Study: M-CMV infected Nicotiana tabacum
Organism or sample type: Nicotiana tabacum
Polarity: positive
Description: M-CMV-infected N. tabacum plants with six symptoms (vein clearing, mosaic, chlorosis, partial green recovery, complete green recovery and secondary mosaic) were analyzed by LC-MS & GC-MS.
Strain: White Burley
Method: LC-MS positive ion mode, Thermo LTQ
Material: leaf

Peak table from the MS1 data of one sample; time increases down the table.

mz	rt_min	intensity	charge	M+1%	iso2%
322.2	1.45	3.1e4	-	-	-
232.1	1.45	2.3e4	-	-	-
295.2	1.45	2.1e4	-	-	-
290.1	1.45	2.0e4	-	-	-
332.2	1.45	1.8e4	-	-	-
253.0	1.45	1.7e4	-	-	-
229.2	1.45	1.7e4	-	-	-
299.5	1.45	1.6e4	-	-	-
286.1	1.46	8.2e4	-	-	-
297.0	1.46	2.4e4	-	-	-
292.3	1.46	1.8e4	-	-	-
178.0	1.46	1.5e4	-	-	-
200.1	1.46	2.0e4	-	-	-
204.2	1.47	4.6e4	-	-	-
298.2	1.47	1.9e4	-	-	-
262.9	1.48	7.5e4	1	23	10
280.1	1.48	5.6e4	-	-	-
409.9	1.48	3.9e4	1	27	22
171.1	1.48	2.6e4	-	-	-
167.0	1.48	2.5e4	-	-	-
154.1	1.48	1.9e4	-	-	-
294.1	1.48	1.7e4	-	-	-
254.2	1.48	1.6e4	-	-	-
262.2	1.48	1.4e4	-	-	-
270.3	1.48	1.4e4	-	-	-
305.2	1.48	2.4e4	-	-	-
323.9	1.48	1.9e4	-	-	-
435.3	1.48	1.6e4	1	36	-
259.1	1.49	5.8e4	-	-	-
237.1	1.49	3.5e4	-	-	-
212.1	1.49	2.7e4	-	-	-
364.2	1.49	2.6e4	-	-	-
475.6	1.49	1.7e4	-	-	-
277.2	1.49	1.5e4	-	-	-
284.2	1.50	2.3e4	-	-	-
314.2	1.50	1.9e4	-	-	-
216.1	1.50	1.5e4	-	-	-
328.2	1.51	1.5e4	-	-	-
303.5	1.51	1.7e4	-	-	-
218.0	1.52	2.1e4	-	-	-
367.0	1.52	1.7e4	-	-	-
369.1	1.52	1.6e4	-	-	-
157.1	1.53	7.2e4	-	-	-
297.0	1.53	3.5e4	-	-	-
337.2	1.53	3.1e4	-	-	-
479.2	1.53	2.9e4	-	-	-
339.9	1.53	2.6e4	-	-	-
346.2	1.53	2.5e4	-	-	-
479.9	1.53	2.2e4	1	43	-
591.1	1.53	1.6e4	-	-	-
387.1	1.53	7.8e4	1	18	-
207.3	1.53	3.5e4	-	-	-
219.0	1.53	2.5e4	-	-	-
371.2	1.53	2.1e4	-	-	-
588.8	1.53	1.8e4	-	-	-
368.1	1.53	1.5e4	-	-	-
393.1	1.53	1.5e4	-	-	-
422.1	1.53	1.4e4	-	-	-
265.4	1.54	5.5e4	-	-	-
263.1	1.54	3.2e4	-	-	-
275.2	1.54	2.4e4	-	-	-
525.1	1.54	2.2e4	-	-	-
573.3	1.54	1.5e4	-	-	-
409.9	1.55	2.0e4	-	-	-
229.2	1.55	4.1e4	-	-	-
292.3	1.55	3.2e4	-	-	-
567.0	1.55	3.1e4	-	-	-
441.3	1.55	2.0e4	-	-	-
306.2	1.55	1.7e4	-	-	-
680.2	1.56	4.6e4	-	-	-
235.9	1.56	3.7e4	-	-	-
314.3	1.56	3.2e4	-	-	-
552.3	1.56	2.1e4	-	-	-
450.9	1.56	1.9e4	-	-	-
224.1	1.56	1.7e4	-	-	-
300.1	1.56	1.7e4	-	-	-
446.1	1.57	6.1e4	1	38	-
241.1	1.57	3.0e4	-	-	-
515.4	1.57	2.9e4	-	-	-
324.2	1.57	2.6e4	-	-	-
330.0	1.57	2.4e4	1	32	-
251.1	1.57	2.3e4	-	-	-
302.2	1.57	2.1e4	-	-	-
436.1	1.57	1.8e4	1	27	-
445.3	1.57	1.8e4	-	-	-
334.3	1.57	1.7e4	-	-	-
252.0	1.57	2.5e4	-	-	-
375.3	1.57	1.9e4	1	27	-
127.1	1.58	2.0e4	-	-	-
325.1	1.58	1.7e4	-	-	-
259.1	1.59	3.8e4	-	-	-
296.0	1.59	2.8e4	-	-	-
319.2	1.59	2.5e4	1	25	-
261.2	1.59	1.7e4	-	-	-
179.2	1.59	1.5e4	-	-	-
248.1	1.59	1.5e4	-	-	-
105.9	1.60	6.5e4	-	-	-
152.1	1.60	4.2e4	-	-	-
294.2	1.60	2.7e4	-	-	-
146.1	1.60	2.3e4	-	-	-
